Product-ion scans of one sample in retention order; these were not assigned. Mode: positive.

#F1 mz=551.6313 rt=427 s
# short
80.948; 158.966; 190.902; 208.888; 218.847; 230.938; 259.921; 317.028; 325.011; 367.070; 370.941; 549.420
# medium
226.959
# tall
551.637

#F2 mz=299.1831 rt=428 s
# short
90.977; 112.076; 204.170; 254.184; 257.074; 277.036
# medium
116.976; 140.077; 170.969; 171.970; 216.925; 253.181; 282.266
# tall
299.184

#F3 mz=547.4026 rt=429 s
# medium
80.950; 82.941; 102.130; 206.901; 252.966; 255.936; 287.202; 305.119; 306.807; 340.954; 411.990; 544.400
# tall
323.155; 545.408

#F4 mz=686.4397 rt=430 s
# medium
222.024; 223.860; 244.030; 302.013; 329.252; 332.966; 344.783; 386.191; 404.904; 520.635; 569.364; 683.439; 683.648
# tall
686.438

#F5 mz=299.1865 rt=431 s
# short
183.064; 242.846
# medium
162.900; 283.283
# tall
299.184

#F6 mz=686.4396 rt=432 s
# short
178.059; 286.837; 286.907; 298.980; 352.922; 354.817; 402.186; 474.016; 482.863
# medium
90.975; 158.961; 216.927; 298.787
# tall
686.445

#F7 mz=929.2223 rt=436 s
# short
190.996; 208.111; 265.919; 340.010; 360.028; 371.107; 417.944
# medium
226.949; 297.082; 356.069; 360.963; 373.102; 431.085
# tall
929.228

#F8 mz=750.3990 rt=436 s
# medium
218.926; 295.001; 296.863; 333.068; 361.183; 412.851; 416.772; 709.018; 710.380; 712.350; 712.393; 713.396
# tall
709.377; 711.384

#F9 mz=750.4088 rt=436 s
# short
171.136; 184.887; 190.905; 216.928; 268.967; 380.721; 401.778; 410.753; 455.688; 477.198
# medium
710.385; 711.384; 712.388
# tall
709.382

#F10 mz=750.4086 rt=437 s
# short
177.018; 226.946; 315.936; 321.147; 376.269; 416.976; 509.950; 695.355; 710.284
# medium
352.898; 710.381; 712.380
# tall
709.383; 711.385

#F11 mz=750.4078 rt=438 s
# short
122.943; 259.095; 277.963; 350.162; 393.384; 395.116; 695.333; 696.355; 746.516
# medium
710.379; 712.382; 713.386
# tall
709.380; 711.383

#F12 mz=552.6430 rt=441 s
# short
82.947; 190.900; 214.217; 216.923; 226.947; 296.331; 299.348; 315.946; 323.982; 329.110; 508.453; 552.639
# medium
298.348
# tall
550.629

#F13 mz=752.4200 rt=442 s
# short
269.831; 317.056; 473.160; 582.812; 695.396
# medium
331.147; 693.338; 694.354; 695.341; 712.383; 713.387
# tall
709.377; 710.390; 711.379

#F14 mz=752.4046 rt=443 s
# short
192.954; 226.958; 317.057; 472.160; 694.347; 695.345; 696.371; 710.330; 713.359
# medium
693.357; 712.389
# tall
709.381; 710.385; 711.382

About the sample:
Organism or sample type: Homo sapiens
Instrument: maXis
Preparation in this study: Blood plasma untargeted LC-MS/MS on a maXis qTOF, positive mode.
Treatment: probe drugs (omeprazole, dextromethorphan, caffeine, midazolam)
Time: 030 min after dosing
Material: blood plasma
Method: LC-MS/MS positive mode maXis
Clinical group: after antibiotics
Title: INN - Drug Metabolism Blood
